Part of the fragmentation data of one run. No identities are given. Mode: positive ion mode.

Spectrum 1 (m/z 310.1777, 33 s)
strong (>30%): 310.177 213.123
medium (5-30%): 290.688 269.136 265.057 260.080 195.111 192.064 190.056 182.077 166.055 137.081 126.054 116.069

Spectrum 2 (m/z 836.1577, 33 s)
strong (>30%): 215.139
medium (5-30%): 622.030 217.157 216.144 213.123
weak (<5%): 751.262 667.767 620.931 526.544 514.154 269.126 166.042 137.857 116.070

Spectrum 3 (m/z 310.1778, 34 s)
strong (>30%): 310.174 213.123
medium (5-30%): 265.062 260.084 241.025 237.064 214.128 195.113 190.058 122.025 116.072
weak (<5%): 132.085 117.081 98.061

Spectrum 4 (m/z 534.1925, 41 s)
strong (>30%): 387.121 370.114 369.109 240.055 222.041 166.089
medium (5-30%): 391.099 388.127 371.115 351.105 241.057 194.048 188.070 84.082

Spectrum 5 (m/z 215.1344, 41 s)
strong (>30%): 116.071
weak (<5%): 170.039

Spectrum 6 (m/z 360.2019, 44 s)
strong (>30%): 195.125 166.086 120.080
medium (5-30%): 316.955 203.102 201.116 196.123 167.089 147.078 133.085 121.083
weak (<5%): 200.142 185.175 107.074

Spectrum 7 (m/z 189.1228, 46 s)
strong (>30%): 189.121 143.119 132.102 86.097
medium (5-30%): 144.119 144.065 120.071 75.055
weak (<5%): 171.115 157.098 145.049 131.089 98.057

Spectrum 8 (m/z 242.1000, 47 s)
strong (>30%): 242.102
medium (5-30%): 196.142 187.890 166.020 163.062 162.053 136.005 112.041 103.063 95.062
weak (<5%): 205.190 153.051

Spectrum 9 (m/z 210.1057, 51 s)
strong (>30%): 195.125 163.095 133.084 103.037 89.058 77.062
medium (5-30%): 177.112 175.119 163.066 150.093 147.066 105.033 103.075 88.048

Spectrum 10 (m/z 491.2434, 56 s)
strong (>30%): 491.244
medium (5-30%): 475.175 472.208 438.203 377.111 367.119 353.117 306.131 274.167 240.174 202.125 201.074 169.102 151.087

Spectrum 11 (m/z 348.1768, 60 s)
strong (>30%): 229.123 202.128 201.126
medium (5-30%): 330.161 295.163 249.017 216.104 200.141 186.113 185.165 183.116 171.152 96.044 87.096

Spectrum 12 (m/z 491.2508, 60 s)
strong (>30%): 491.249
medium (5-30%): 470.777 415.257 306.122 279.137 272.138 242.180 240.173 235.062 222.165 201.068 156.120 145.060 86.087

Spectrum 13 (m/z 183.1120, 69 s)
strong (>30%): 159.968 113.964 97.967
medium (5-30%): 181.130 179.963 177.981 160.974 141.958 131.975 131.899 117.982 116.070 85.081 83.084

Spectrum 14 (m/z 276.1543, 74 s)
strong (>30%): 136.077
medium (5-30%): 263.042 259.052 258.148 247.922 230.989 165.962 143.121 132.107 130.068 119.046 117.061 116.070 101.109

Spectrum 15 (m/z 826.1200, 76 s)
strong (>30%): 622.030 188.070
medium (5-30%): 726.932 722.937 705.063 666.633 644.013 548.075 540.021 412.018 350.016 205.097 189.076 83.022

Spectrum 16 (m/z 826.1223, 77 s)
strong (>30%): 622.028
medium (5-30%): 822.346 624.057 623.030 621.939 558.021 549.355 475.039 289.941 289.916 285.974 227.062 205.095 125.993

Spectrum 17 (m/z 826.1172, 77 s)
strong (>30%): 622.027 205.097
medium (5-30%): 623.110 623.033 475.991 188.071
weak (<5%): 558.002 539.998 477.989 393.972 373.955 351.962 331.955 227.074

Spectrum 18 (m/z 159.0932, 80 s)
strong (>30%): 159.093 153.955 118.085 114.094
medium (5-30%): 135.978 135.942 133.988 132.076 131.975 128.954 117.057 113.966 106.996 100.944

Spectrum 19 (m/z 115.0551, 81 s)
strong (>30%): 115.052 96.082 90.948

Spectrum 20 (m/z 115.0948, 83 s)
strong (>30%): 115.091 113.020 90.946
medium (5-30%): 96.082

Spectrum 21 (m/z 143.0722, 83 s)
strong (>30%): 143.073 115.056
medium (5-30%): 131.970 120.073 118.963 113.965 97.970 85.066

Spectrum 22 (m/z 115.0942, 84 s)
strong (>30%): 114.092
medium (5-30%): 115.093 115.054
weak (<5%): 114.237

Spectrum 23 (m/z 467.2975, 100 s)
strong (>30%): 229.153
medium (5-30%): 256.243 231.169 230.159 216.052 203.102 190.008 187.105
weak (<5%): 355.179 339.072 290.905 239.147 116.075 86.098

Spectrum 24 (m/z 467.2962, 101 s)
strong (>30%): 231.170 229.154
medium (5-30%): 232.064 230.154 142.051 116.071 86.099
weak (<5%): 337.197 318.099 313.658 279.126 191.181 185.090 153.131

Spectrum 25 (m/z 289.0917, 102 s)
strong (>30%): 289.089
medium (5-30%): 269.992 231.084 230.155 217.091 189.128 174.995 173.065 171.110 145.019 131.022 129.105 116.070 86.092

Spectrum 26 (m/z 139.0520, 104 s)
strong (>30%): 139.053 126.046
medium (5-30%): 136.046 135.047 127.980 123.068 122.086 118.999 117.038 104.035 100.998 98.955

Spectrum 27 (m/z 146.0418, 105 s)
strong (>30%): 146.045 142.045 133.033 116.963 113.035
medium (5-30%): 134.031 132.955 120.080 119.978 80.993

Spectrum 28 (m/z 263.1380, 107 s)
strong (>30%): 263.137 261.131
weak (<5%): 245.093 159.090 144.080

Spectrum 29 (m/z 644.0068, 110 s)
strong (>30%): 644.011
medium (5-30%): 641.005 603.152 541.140 474.196 435.829 346.133 316.972 269.028 264.034 230.114 193.140 176.069 169.134

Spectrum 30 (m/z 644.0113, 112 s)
strong (>30%): 644.012
medium (5-30%): 641.005 637.984 629.256 564.941 507.557 507.157 470.719 390.115 358.138 293.102 281.050 242.765 204.090

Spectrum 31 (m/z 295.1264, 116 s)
strong (>30%): 295.127 166.087 158.059 120.081 84.043
medium (5-30%): 249.135 221.073 188.096 186.089 182.014 154.122 131.054 121.083 86.098

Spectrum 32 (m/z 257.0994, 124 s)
strong (>30%): 257.099
medium (5-30%): 230.105 228.119 213.022 207.061 201.109 190.101 187.055 179.938 178.138 170.049 102.052
weak (<5%): 251.041 236.025

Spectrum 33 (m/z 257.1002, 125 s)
strong (>30%): 257.098
medium (5-30%): 235.049 207.013 198.049 192.056 189.043 179.089 166.100 139.008 130.096 129.101 120.086 116.070 86.096

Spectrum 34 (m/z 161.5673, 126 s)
strong (>30%): 139.051 126.045
medium (5-30%): 148.982 148.058 148.042 145.018 142.999 139.101 122.042 122.025 113.037 100.991 93.067 91.023

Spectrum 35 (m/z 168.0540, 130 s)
strong (>30%): 168.055
medium (5-30%): 155.047 148.066 146.041 139.053 132.958 126.046 117.155 102.971 88.022 84.960
weak (<5%): 133.020 125.093 95.077

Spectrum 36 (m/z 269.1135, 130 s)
strong (>30%): 269.111 223.107 205.096 178.087 134.097
medium (5-30%): 225.125 206.099 197.129 179.119 179.091 162.110 161.107 160.077 135.101

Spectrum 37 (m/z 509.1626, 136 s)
strong (>30%): 509.162 327.197
medium (5-30%): 506.298 462.276 442.987 394.119 337.079 216.039 215.131 196.114 169.138 164.106 122.951 107.966

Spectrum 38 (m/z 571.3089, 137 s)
strong (>30%): 571.309 323.195 245.183 230.114 215.137
medium (5-30%): 569.294 551.284 442.083 368.252 330.197 329.177 243.135 213.092 183.090

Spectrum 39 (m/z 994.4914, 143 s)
strong (>30%): 994.491 371.192
medium (5-30%): 722.353 665.360 664.372 625.292 624.290 372.195 294.183 274.140 266.186 263.140 212.139 195.112

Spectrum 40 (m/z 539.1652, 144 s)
strong (>30%): 441.128 440.248 439.245 438.199 419.234 397.202 395.136 371.193 314.113 292.172 278.099 200.139 195.077 182.087

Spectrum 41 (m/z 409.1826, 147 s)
strong (>30%): 409.183
medium (5-30%): 407.189
weak (<5%): 407.111 406.922 371.214 365.149 349.184 323.197 277.087 275.062 248.129 230.140 207.054 129.104

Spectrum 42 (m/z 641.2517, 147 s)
strong (>30%): 371.227
medium (5-30%): 372.231 271.031 177.112 156.012 133.086 89.060

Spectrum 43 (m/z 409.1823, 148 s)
strong (>30%): 409.184 407.189
medium (5-30%): 349.183

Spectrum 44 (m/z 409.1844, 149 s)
strong (>30%): 407.189
medium (5-30%): 409.187 349.183

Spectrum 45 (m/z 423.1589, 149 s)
strong (>30%): 423.160 421.168
medium (5-30%): 363.166 251.078 207.053
weak (<5%): 364.164 321.121 233.071

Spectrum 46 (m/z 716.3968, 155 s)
strong (>30%): 302.149 285.123
medium (5-30%): 716.398 303.152 286.128 170.059 159.092 132.080
weak (<5%): 171.078 160.095

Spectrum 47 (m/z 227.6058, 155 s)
strong (>30%): 207.054 205.091 183.078 161.065
medium (5-30%): 225.060 189.045 181.040 163.028 145.017 139.052
weak (<5%): 196.089 174.074 162.067 89.060

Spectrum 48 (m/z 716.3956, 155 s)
strong (>30%): 302.150 285.123
medium (5-30%): 716.399 303.151 286.126 159.092
weak (<5%): 469.181 415.255 160.094

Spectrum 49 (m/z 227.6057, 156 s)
strong (>30%): 207.056 205.091 183.079 161.065
medium (5-30%): 225.063 208.058 189.043 181.039 174.073 163.028 152.058 148.058 145.018 139.053

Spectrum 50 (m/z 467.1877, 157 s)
strong (>30%): 467.186 465.193
medium (5-30%): 407.193
weak (<5%): 349.166

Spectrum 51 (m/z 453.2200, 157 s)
strong (>30%): 451.215
medium (5-30%): 453.218 393.210

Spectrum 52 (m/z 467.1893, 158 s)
strong (>30%): 465.196
medium (5-30%): 467.190 408.195 407.192 349.187

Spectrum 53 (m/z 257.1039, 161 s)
strong (>30%): 257.104 147.038
medium (5-30%): 249.041 205.011 204.069 182.060 179.000 176.986 160.046 159.048 146.040 138.033 125.025 89.060

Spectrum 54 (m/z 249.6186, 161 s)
strong (>30%): 233.071 227.105 207.053 205.091 163.028 161.066
medium (5-30%): 225.064 218.101 189.043 183.078 181.038 174.073 145.017 139.049

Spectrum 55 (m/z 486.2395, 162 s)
strong (>30%): 483.268
medium (5-30%): 484.269 257.103

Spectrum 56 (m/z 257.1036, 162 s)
strong (>30%): 257.103 183.079 147.040
medium (5-30%): 249.042 207.056 205.090 205.017 204.070 182.056 179.002 161.063 160.047 159.049 146.043

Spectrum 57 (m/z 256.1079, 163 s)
strong (>30%): 256.106
medium (5-30%): 251.080 227.107 215.037 203.087 196.088 189.044 183.074 182.060 181.062 161.070 160.045 147.038 139.055

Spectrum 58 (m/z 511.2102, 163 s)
strong (>30%): 511.212 509.219
medium (5-30%): 451.218 251.078
weak (<5%): 508.328 393.207 291.017 278.105 265.094 233.069 215.143 215.057 208.068 201.137

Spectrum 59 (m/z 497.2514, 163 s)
strong (>30%): 495.241
medium (5-30%): 437.237

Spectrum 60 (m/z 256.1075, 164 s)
strong (>30%): 256.106
medium (5-30%): 251.076 247.052 239.141 218.102 205.096 183.076 181.069 174.069 161.064 157.119 147.036 126.046 113.040

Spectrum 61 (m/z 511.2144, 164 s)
strong (>30%): 509.220
medium (5-30%): 511.216 451.217
weak (<5%): 452.210

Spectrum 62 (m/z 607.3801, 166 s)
strong (>30%): 607.386 395.266 296.197 213.123 197.127 169.134
medium (5-30%): 397.274 396.265 368.272 367.275 321.095 297.197 214.127 198.133

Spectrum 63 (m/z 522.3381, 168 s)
strong (>30%): 520.333 503.306 133.086 89.060
medium (5-30%): 505.310 504.309 221.139 177.112
weak (<5%): 522.341 459.281 265.163 134.089 87.044

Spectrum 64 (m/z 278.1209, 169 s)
strong (>30%): 278.122
medium (5-30%): 249.042 233.069 227.118 225.087 205.089 203.060 183.077 181.061 168.057 163.030 160.988 160.047 138.032

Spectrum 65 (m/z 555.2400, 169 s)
strong (>30%): 555.241 553.247
medium (5-30%): 495.238
weak (<5%): 552.301 221.095

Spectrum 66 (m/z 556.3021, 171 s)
strong (>30%): 556.304 553.247
medium (5-30%): 554.242 499.546 496.243 495.243 487.585 470.155 437.245 437.221 366.188 338.109 311.175 208.052

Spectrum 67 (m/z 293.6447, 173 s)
strong (>30%): 277.094 271.131 251.080 249.117 207.054
medium (5-30%): 233.070 225.067 189.045 183.080 181.037 163.028 161.064 145.015 89.060

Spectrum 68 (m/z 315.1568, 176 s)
strong (>30%): 315.157
medium (5-30%): 293.143 277.096 251.081 207.054
weak (<5%): 271.132 240.113 233.072 189.041 183.077 163.028 161.066 120.082 89.059

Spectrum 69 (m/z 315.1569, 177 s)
strong (>30%): 315.157
medium (5-30%): 293.144 251.081
weak (<5%): 277.096 271.130 240.115 233.070 218.099 207.055 196.088 163.028 161.066 145.018 89.061

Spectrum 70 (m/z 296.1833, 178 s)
strong (>30%): 177.112 133.086 89.060
medium (5-30%): 221.141 155.100 146.095 124.082 111.076 107.068 102.069 90.064 87.043 80.055
weak (<5%): 142.092

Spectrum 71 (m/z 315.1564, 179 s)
strong (>30%): 315.156
medium (5-30%): 293.143 277.094 270.206 251.079 207.056 196.087 89.061
weak (<5%): 240.109 233.066 218.111 177.110 174.069 163.027

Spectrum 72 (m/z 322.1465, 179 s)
strong (>30%): 322.146
medium (5-30%): 257.102 251.078 247.102 240.113 218.098 210.115 207.052 204.075 203.075 166.092 161.061 160.044 159.050

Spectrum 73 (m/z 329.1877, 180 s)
strong (>30%): 166.091 144.077 133.086 89.060
medium (5-30%): 283.175 221.138 210.114 188.104 178.114 177.112 90.064
weak (<5%): 155.101 131.069 87.043

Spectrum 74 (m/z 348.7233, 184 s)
strong (>30%): 177.113 133.086 89.060
medium (5-30%): 340.210 243.153 221.139 199.127 166.090 155.100 146.095 144.077 124.081 102.068 80.054

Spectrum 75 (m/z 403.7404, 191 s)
strong (>30%): 395.226 188.103 177.113 166.091 133.086 89.060
medium (5-30%): 395.729 384.236 265.164 232.130 221.139 210.117 199.126 144.077

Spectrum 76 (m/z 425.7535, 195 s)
strong (>30%): 417.241 188.103 177.112 166.090 133.086 89.059
medium (5-30%): 417.740 406.751 406.251 254.145 232.130 221.138 210.116 144.077

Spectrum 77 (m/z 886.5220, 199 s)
strong (>30%): 886.518
medium (5-30%): 833.462 703.194 474.301 365.182 347.129 291.131 241.076 169.096 143.083 133.103 133.084 103.039 87.044

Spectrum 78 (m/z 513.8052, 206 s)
strong (>30%): 505.294 177.113 133.086 89.060
medium (5-30%): 505.794 503.318 502.820 276.157 232.126 221.139 210.117 188.104 166.090 144.077

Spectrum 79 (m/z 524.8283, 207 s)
strong (>30%): 523.273 177.112 133.086 89.060
medium (5-30%): 265.164 243.153 232.124 221.139 210.116 199.128 188.102 166.090 155.100 87.045

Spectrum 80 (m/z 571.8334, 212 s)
strong (>30%): 177.112 133.086 89.060
medium (5-30%): 569.317 560.845 265.167 243.151 232.131 221.139 210.119 188.106 166.091 144.078 102.066

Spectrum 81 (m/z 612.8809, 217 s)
strong (>30%): 177.112 133.086 89.061 87.045
medium (5-30%): 612.888 309.187 265.159 243.152 221.135 134.089 131.070 103.038 102.068 90.066

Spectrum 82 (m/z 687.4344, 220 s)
strong (>30%): 687.432 678.918 177.113 133.085 89.059
medium (5-30%): 681.901 679.419 327.204 276.151 166.094 144.077 142.091 131.070 119.087

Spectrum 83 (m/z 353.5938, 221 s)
strong (>30%): 124.040 106.028
medium (5-30%): 125.045
weak (<5%): 229.061 107.031 78.034

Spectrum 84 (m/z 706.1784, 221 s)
strong (>30%): 706.177 583.144 106.029
medium (5-30%): 601.203 584.151 348.009 232.062 229.063 125.043 124.040 95.051
weak (<5%): 571.505 355.099 81.031

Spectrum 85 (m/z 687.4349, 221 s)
strong (>30%): 687.439 678.924 177.111 133.084 89.060
medium (5-30%): 681.388 679.428 665.638 281.180 265.162 221.140 195.101 123.082 107.088

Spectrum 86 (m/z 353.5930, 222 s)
strong (>30%): 124.040 106.028
medium (5-30%): 229.062 125.040 107.031
weak (<5%): 137.063 80.048 78.034

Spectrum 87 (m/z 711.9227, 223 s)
strong (>30%): 711.924 709.951 709.451 700.929 177.113 133.085 89.059
medium (5-30%): 703.915 703.408 701.926 701.431 296.196 221.137 87.046

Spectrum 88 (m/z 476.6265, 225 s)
strong (>30%): 177.112 146.093 133.085 89.060
medium (5-30%): 221.139 212.137 168.107 155.099 134.089 124.079 111.073 102.068 87.043 80.057

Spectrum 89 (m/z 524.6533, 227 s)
strong (>30%): 177.112 133.086 89.061
medium (5-30%): 276.153 235.794 232.128 221.138 199.125 166.091 155.100 146.094 131.073 102.067 87.046

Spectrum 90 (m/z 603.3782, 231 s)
strong (>30%): 215.128
medium (5-30%): 603.374 585.347 567.335 347.209 303.177 259.151 221.146 216.130 189.114 133.087 89.062
weak (<5%): 586.352 177.112

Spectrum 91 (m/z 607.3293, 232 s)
strong (>30%): 607.330
medium (5-30%): 604.381 590.307 221.136
weak (<5%): 583.361 562.217 301.839 299.155 218.100 217.131 160.048 133.091 131.082 89.061

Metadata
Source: Homo sapiens
MS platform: maXis impact HD
Sample: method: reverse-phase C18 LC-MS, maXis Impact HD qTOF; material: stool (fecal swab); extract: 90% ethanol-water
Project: American Gut Phase 1 - Metabolomics
MassIVE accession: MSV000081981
